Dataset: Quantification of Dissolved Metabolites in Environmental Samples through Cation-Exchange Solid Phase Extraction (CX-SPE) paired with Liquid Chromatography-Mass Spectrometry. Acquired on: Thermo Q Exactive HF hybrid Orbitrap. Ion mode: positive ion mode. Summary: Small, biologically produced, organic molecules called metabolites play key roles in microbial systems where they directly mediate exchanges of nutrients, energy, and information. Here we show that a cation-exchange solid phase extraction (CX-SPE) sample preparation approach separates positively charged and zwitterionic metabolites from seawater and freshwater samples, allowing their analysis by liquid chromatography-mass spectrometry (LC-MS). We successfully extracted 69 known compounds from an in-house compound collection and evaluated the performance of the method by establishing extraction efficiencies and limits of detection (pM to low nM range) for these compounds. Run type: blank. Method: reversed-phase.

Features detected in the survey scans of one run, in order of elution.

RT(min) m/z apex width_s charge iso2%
9.93 143.060 1.4e5 2 - -
9.93 132.531 1.2e5 10 - -
9.93 165.068 1.7e5 94 - -
9.94 371.093 5.0e5 8 - -
9.95 143.011 2.9e5 3 - -
9.95 223.989 2.4e5 635 - -
9.96 116.977 6.0e5 5 - -
9.96 478.160 1.6e5 3 - -
9.96 430.202 1.7e5 4 - -
9.96 245.977 1.6e5 4 - -
9.96 315.253 1.1e5 5 - -
9.97 372.096 1.4e5 5 - -
9.97 248.980 1.2e5 6 - -
9.97 194.975 1.2e5 12 - -
9.98 91.029 1.1e5 2 - -
9.99 143.011 2.4e5 2 - -
9.99 302.306 2.4e5 6 - -
9.99 274.036 2.2e5 5 - -
9.99 215.089 1.8e5 24 - -
10.00 111.021 4.5e5 6 - -
10.00 188.563 3.2e5 4 - -
10.00 167.994 1.7e5 8 - -
10.00 166.065 1.6e5 38 - -
10.01 238.615 4.5e5 3 2 -
10.01 444.197 2.3e5 3 1 -
10.01 264.100 1.1e5 4 - -
10.02 124.087 4.7e5 9 - -
10.02 467.213 3.9e5 3 1 -
10.02 403.170 3.4e5 3 1 -
10.02 218.102 1.1e5 2 - -
10.02 103.532 9.7e4 11 - -
10.02 151.023 1.2e5 8 - -
10.02 408.197 1.2e5 2 - -
10.03 431.213 1.1e5 3 - -
10.03 163.003 2.2e5 2 - -
10.04 188.564 3.8e5 2 - -
10.04 458.197 1.4e5 3 - -
10.04 124.043 1.2e5 2 - -
10.04 155.994 1.2e5 17 - -
10.05 143.011 2.6e5 5 - -
10.05 171.006 2.8e5 30 - -
10.05 143.060 1.9e5 3 - -
10.06 380.150 1.4e5 4 - -
10.06 222.548 1.6e5 4 - -
10.08 111.021 4.7e5 4 - -
10.08 163.003 1.6e5 3 - -
10.09 143.060 1.4e5 2 - -
10.09 130.522 1.0e5 2 - -
10.09 339.069 9.4e4 2 - -
10.10 143.485 1.0e5 11 - -
10.10 285.112 2.6e5 3 - -
10.11 185.032 1.1e5 14 - -
10.11 371.093 4.1e5 4 1 -
10.11 91.030 1.3e5 7 - -
10.11 142.596 9.8e4 21 - -
10.12 438.190 4.0e5 4 - -
10.12 143.060 2.3e5 2 - -
10.12 488.226 2.7e5 3 - -
10.12 348.599 1.5e5 4 - -
10.13 167.549 1.3e5 21 - -
10.13 304.612 1.0e5 6 - -
10.14 347.216 2.2e5 4 1 -
10.14 201.034 6.1e5 4 - -
10.15 290.615 2.5e5 4 - -
10.16 95.050 3.3e5 6 - -
10.17 236.549 9.4e4 8 - -
10.17 188.564 3.2e5 6 - -
10.17 258.280 2.0e5 3 - -
10.19 143.060 1.7e5 6 - -
10.20 156.991 1.7e5 56 - -
10.20 407.952 1.2e5 11 - -
10.21 116.977 6.1e5 7 - -
10.22 143.011 2.9e5 12 - -
10.22 95.044 2.2e5 16 - -
10.22 209.008 1.4e5 20 - -
10.23 163.003 2.0e5 4 - -
10.23 222.546 1.7e5 4 - -
10.23 221.118 1.3e5 3 - -
10.23 388.171 1.2e5 3 - -
10.24 319.227 2.6e5 4 1 -
10.24 458.197 1.1e5 4 - -
10.24 277.180 5.1e5 3 1 -
10.24 91.030 1.3e5 6 - -
10.25 95.050 2.9e5 8 - -
10.26 442.202 1.2e5 3 1 -
10.26 140.015 9.9e4 20 - -
10.27 171.006 2.7e5 91 - -
10.27 620.293 1.3e5 3 - -
10.27 104.532 1.2e5 10 - -
10.28 188.564 3.4e5 3 - -
10.28 399.251 3.3e5 2 1 -
10.28 318.301 1.2e5 4 - -
10.28 163.003 1.7e5 2 - -
10.29 215.089 1.8e5 8 - -
10.30 111.021 4.8e5 6 - -
10.30 148.025 1.4e5 5 - -
10.30 305.269 1.8e5 3 - -
10.31 322.296 2.0e5 3 - -
10.31 339.068 9.7e4 6 - -
10.32 358.980 1.4e5 7 - -
10.32 143.012 2.4e5 2 - -
10.32 215.089 1.5e5 6 - -
10.33 163.075 2.1e5 3 - -
10.33 388.212 1.5e5 3 - -
10.33 91.030 1.1e5 7 - -
10.33 365.136 9.9e4 2 - -
10.33 343.155 1.5e5 3 - -
10.35 380.150 1.2e5 5 - -
10.35 188.564 3.1e5 7 - -
10.35 312.254 1.0e5 3 - -
10.36 143.012 2.2e5 2 - -
10.36 116.977 6.2e5 7 - -
10.36 356.280 1.7e5 3 - -
10.37 94.547 1.2e5 5 - -
10.37 293.175 1.4e5 3 - -
10.38 163.003 1.7e5 5 - -
10.38 155.994 1.2e5 12 - -
10.38 143.011 2.9e5 5 - -
10.38 442.202 1.3e5 3 - -
10.39 271.227 2.8e5 4 1 -
10.40 251.201 1.1e5 3 - -
10.41 222.542 1.8e5 6 - -
10.43 219.175 2.2e5 4 - -
10.43 143.060 2.0e5 4 - -
10.43 94.547 1.2e5 3 - -
10.45 215.089 1.4e5 8 - -
10.45 111.021 4.7e5 9 - -
10.45 249.185 3.0e5 3 1 -
10.46 95.050 3.3e5 56 - -
10.46 216.097 1.7e5 36 - -
10.46 170.097 1.0e5 28 - -
10.46 188.564 4.3e5 3 - -
10.46 103.032 2.7e5 21 - -
10.46 293.211 1.7e5 3 - -
10.46 316.099 1.1e5 7 - -
10.47 124.087 4.9e5 23 - -
10.47 209.077 1.3e5 4 - -
10.47 143.060 1.6e5 5 - -
10.47 199.181 1.1e5 12 - -
10.48 353.202 3.5e5 3 1 -
10.48 339.069 1.1e5 3 - -
10.48 111.021 4.0e5 2 - -
10.48 312.175 2.3e5 2 - -
10.48 502.242 1.6e5 3 - -
10.48 297.622 1.4e5 4 - -
10.49 194.975 1.1e5 22 - -
10.50 452.205 2.2e5 4 1 -
10.51 180.073 1.7e5 13 - -
10.51 402.250 9.9e4 12 - -
10.52 302.154 5.1e5 3 1 -
10.52 327.253 2.2e5 4 - -
10.52 215.089 1.5e5 5 - -
10.52 116.015 1.7e5 23 - -
10.53 556.443 2.3e5 3 - -
10.53 600.469 1.1e5 3 - -
10.54 200.008 1.2e5 7 - -
10.55 512.417 5.0e5 3 1 -
10.55 327.079 3.2e5 3 1 -
10.56 468.390 5.9e5 3 1 -
10.56 111.021 4.9e5 3 - -
10.56 372.136 1.2e5 3 - -
10.56 424.364 5.5e5 3 1 -
10.56 429.319 1.0e5 3 - -
10.57 277.217 5.5e5 4 1 -
10.57 432.260 5.4e5 3 1 -
10.57 143.011 3.0e5 10 - -
10.57 485.197 2.6e5 3 1 -
10.57 336.311 2.0e5 3 - -
10.57 311.165 1.5e5 3 - -
10.57 408.054 1.2e5 6 - -
10.57 339.069 9.5e4 5 - -
10.57 188.564 3.5e5 2 - -
10.58 163.003 1.4e5 3 - -
10.58 380.338 3.7e5 4 1 -
10.59 293.211 1.2e5 5 - -
10.60 111.021 5.2e5 11 - -
10.60 407.952 9.8e4 2 - -
10.60 407.051 3.8e5 11 - -
10.60 406.057 2.5e5 11 - -
10.60 269.190 1.3e5 3 - -
10.60 453.258 1.2e5 3 - -
10.61 102.533 5.1e5 309 - -
10.61 288.233 1.7e5 4 - -
10.61 163.003 1.7e5 4 - -
10.62 124.087 5.2e5 8 - -
10.62 229.969 1.1e5 2 - -
10.63 233.194 3.5e5 3 - -
10.63 167.549 1.5e5 10 - -
10.63 188.564 3.4e5 6 - -
10.64 143.060 2.3e5 11 - -
10.64 215.089 1.9e5 91 - -
10.65 388.212 5.7e5 7 - -
10.65 339.069 1.3e5 10 - -
10.65 343.154 5.0e5 7 1 -
10.65 360.181 4.3e5 7 1 -
10.65 403.134 1.1e5 5 - -
10.66 116.977 6.0e5 2 - -
10.66 91.030 1.3e5 16 - -
10.66 365.136 4.8e5 7 1 -
10.66 105.034 1.8e5 6 - -
10.67 389.216 1.5e5 6 - -
10.67 480.335 9.7e4 6 - -
10.67 222.541 1.8e5 7 - -
10.68 193.495 1.3e5 4 - -
10.69 277.180 1.9e5 3 - -
10.69 91.030 1.3e5 4 - -
10.69 512.417 1.2e5 3 - -
10.69 262.144 1.2e5 3 - -
10.69 458.322 1.1e5 6 2 -
10.70 219.607 9.5e4 3 - -
10.70 279.159 6.1e5 6 1 -
10.70 395.128 1.1e5 4 - -
10.70 262.969 9.7e4 10 - -
10.71 206.495 2.5e5 8 - -
10.71 103.033 2.0e5 2 - -
10.71 162.547 1.1e5 5 - -
10.72 271.206 2.2e5 3 - -
10.72 468.390 1.6e5 3 1 -
10.72 324.217 1.6e5 6 - -
10.72 301.141 1.1e5 6 - -
10.72 424.364 1.8e5 4 1 -
10.73 142.034 1.3e5 5 - -
10.73 285.112 1.1e5 4 - -
10.73 228.232 1.1e5 4 - -
10.73 590.427 9.4e4 4 - -
10.74 110.522 4.2e5 54 - -
10.74 336.311 2.2e5 3 - -
10.74 380.338 1.8e5 3 1 -
10.74 236.549 1.1e5 11 - -
10.75 319.285 1.4e5 3 - -
10.75 188.564 2.8e5 4 - -
10.75 164.519 1.5e5 6 - -
10.75 91.030 1.4e5 3 - -
10.76 130.522 1.0e5 17 - -
10.76 275.258 1.2e5 3 - -
10.77 347.212 3.1e5 3 1 -
10.77 222.538 1.8e5 3 - -
10.77 155.994 1.1e5 35 - -
10.78 143.060 1.9e5 5 - -
10.78 209.077 1.3e5 12 - -
10.78 546.401 1.1e5 6 - -
10.79 414.322 1.6e5 6 1 -
10.79 163.003 1.5e5 9 - -
10.79 502.375 1.0e5 4 - -
10.79 331.227 9.6e4 3 - -
10.80 458.348 1.1e5 6 - -
10.80 420.290 1.0e5 3 - -
10.81 370.296 2.4e5 6 - -
10.81 143.060 1.7e5 2 - -
10.81 326.269 1.1e5 6 - -
10.82 295.227 5.8e5 6 1 -
10.82 365.191 1.2e5 6 - -
10.83 163.003 1.3e5 2 - -
10.83 188.564 3.0e5 7 - -
10.83 474.307 9.5e4 2 - -
10.84 111.021 4.8e5 11 - -
10.84 143.011 2.9e5 20 - -
10.84 360.275 2.7e5 4 - -
10.84 333.106 1.1e5 4 - -
10.84 116.977 6.3e5 27 - -
10.84 297.083 1.9e5 2 - -
10.84 413.070 1.7e5 3 - -
10.84 223.064 1.2e5 2 - -
10.85 389.112 3.7e5 2 1 -
10.85 143.060 2.0e5 2 - -
10.85 124.043 1.0e5 2 - -
10.86 332.295 1.4e5 7 - -
10.87 194.975 1.1e5 40 - -
10.88 270.975 9.4e4 2 - -
10.88 130.534 1.9e5 3 - -
10.88 143.060 1.7e5 2 - -
10.88 163.003 1.4e5 5 - -
10.89 267.175 2.4e5 3 - -
10.89 167.549 1.5e5 5 - -
10.90 570.458 2.3e5 4 - -
10.91 188.564 3.0e5 4 - -
10.91 222.538 1.6e5 4 - -
10.91 526.432 4.0e5 3 1 -
10.92 143.485 1.0e5 4 - -
10.93 332.965 2.1e5 4 - -
10.93 136.524 1.4e5 18 - -
10.93 190.050 2.5e5 4 - -
10.93 217.075 1.2e5 2 - -
10.94 111.021 5.0e5 7 - -
10.94 412.249 1.5e5 3 - -
10.94 335.126 4.3e5 3 1 -
10.94 205.086 3.5e5 3 - -
10.94 311.071 2.7e5 3 - -
10.94 429.113 2.6e5 3 - -
10.94 334.087 1.3e5 2 - -
10.94 343.097 1.2e5 3 - -
10.94 421.353 1.0e5 3 - -
10.95 330.170 9.6e4 3 - -
10.95 443.335 1.4e5 4 - -
10.95 399.309 1.1e5 5 - -
10.96 283.263 3.6e5 3 1 -
10.96 297.243 2.1e5 7 - -
10.96 435.281 1.0e5 3 - -
10.96 217.040 9.6e4 3 - -
10.97 222.536 1.8e5 6 - -
10.97 377.327 1.7e5 3 - -
10.97 91.030 1.3e5 4 - -
10.97 412.264 1.2e5 3 - -
10.98 350.327 3.8e5 3 1 -
10.98 188.564 3.3e5 2 - -
10.98 163.003 1.3e5 2 - -
10.98 355.282 1.1e5 3 - -
10.98 269.190 9.5e4 7 - -
10.99 143.060 1.7e5 8 - -
10.99 188.564 2.9e5 6 - -
10.99 329.211 1.4e5 2 - -
11.00 163.003 1.9e5 2 - -
11.00 91.030 1.3e5 2 - -
11.01 144.037 5.9e5 7 - -
11.01 143.011 2.9e5 10 - -
11.03 279.232 1.5e5 16 - -
11.03 427.234 4.8e5 3 - -
11.03 467.222 1.5e5 3 - -
11.03 291.621 1.2e5 3 - -
11.04 245.144 5.5e5 3 - -
11.04 425.239 4.1e5 3 1 -
11.04 212.115 3.8e5 2 2 -
11.04 173.133 3.1e5 2 - -
11.04 430.218 2.7e5 3 1 -
11.04 255.211 2.2e5 3 1 -
11.04 208.623 1.9e5 2 - -
11.04 388.270 1.7e5 4 - -
11.04 383.191 1.6e5 3 - -
11.04 277.623 1.4e5 2 - -
11.04 230.618 1.3e5 3 - -
11.04 231.625 2.3e5 2 2 -
11.04 402.222 2.0e5 3 1 -
11.04 335.608 1.5e5 2 - -
11.04 384.212 1.0e5 3 - -
11.04 211.112 9.8e4 2 - -
11.05 299.201 1.5e5 4 - -
11.05 410.191 1.4e5 3 - -
11.05 428.238 1.3e5 3 - -
11.05 245.646 1.9e5 3 - -
11.05 330.337 1.4e5 4 - -
11.05 393.305 1.3e5 4 - -
11.06 339.069 1.0e5 3 - -
11.07 163.003 1.2e5 4 - -
11.07 414.304 1.1e5 6 - -
11.07 325.963 1.0e5 30 - -
11.09 496.306 1.0e5 6 - -
11.10 143.060 2.3e5 2 - -
11.10 222.536 1.2e5 2 - -
11.11 163.003 1.5e5 3 - -
11.11 209.008 1.1e5 11 - -
11.11 155.993 1.0e5 5 - -
11.12 167.549 1.4e5 5 - -
11.12 116.977 5.7e5 14 - -
11.12 124.041 1.3e5 11 - -
11.12 104.532 1.0e5 6 - -
11.14 408.254 3.5e5 7 1 -
11.14 91.030 1.3e5 8 - -
11.15 188.564 3.1e5 4 - -
11.15 452.280 1.9e5 7 1 -
11.15 339.069 1.0e5 3 - -
11.15 143.011 3.0e5 14 - -
11.16 110.522 4.0e5 11 - -
11.17 124.041 1.3e5 3 - -
11.18 111.021 4.9e5 11 - -
11.18 143.060 1.7e5 1 - -
11.18 167.549 1.1e5 7 - -
11.19 216.097 1.7e5 47 - -
11.20 188.564 3.9e5 5 - -
11.20 143.060 1.6e5 2 - -
11.21 144.037 5.9e5 40 - -
11.21 91.030 1.4e5 13 - -
11.22 364.228 2.6e5 2 1 -
11.22 143.060 2.2e5 4 - -
11.23 414.304 1.0e5 5 - -
11.24 299.258 2.8e5 6 1 -
11.26 301.217 1.9e5 3 - -
11.26 496.422 1.6e5 3 1 -
11.28 155.994 1.2e5 5 - -
11.28 163.003 1.2e5 5 - -
11.29 452.395 3.3e5 3 1 -
11.30 111.021 4.7e5 7 - -
11.31 340.207 1.9e5 4 - -
11.31 259.966 5.3e5 367 - -
11.31 311.137 1.1e5 13 - -
11.31 209.144 9.6e4 5 - -
11.33 408.369 3.3e5 4 1 -
11.33 99.532 9.4e4 12 - -
11.33 140.021 5.4e5 397 - -
11.33 110.522 4.2e5 12 - -
11.34 390.285 3.9e5 3 1 -
11.34 163.003 1.5e5 4 - -
11.34 95.050 2.3e5 11 - -
11.34 199.053 1.2e5 3 - -
11.35 188.564 2.9e5 9 - -
11.35 189.045 1.9e5 331 - -
11.36 143.060 2.1e5 7 - -
11.36 364.342 1.9e5 3 1 -
11.37 116.977 5.6e5 1 - -
11.37 303.232 3.7e5 3 - -
11.37 320.259 1.6e5 3 - -
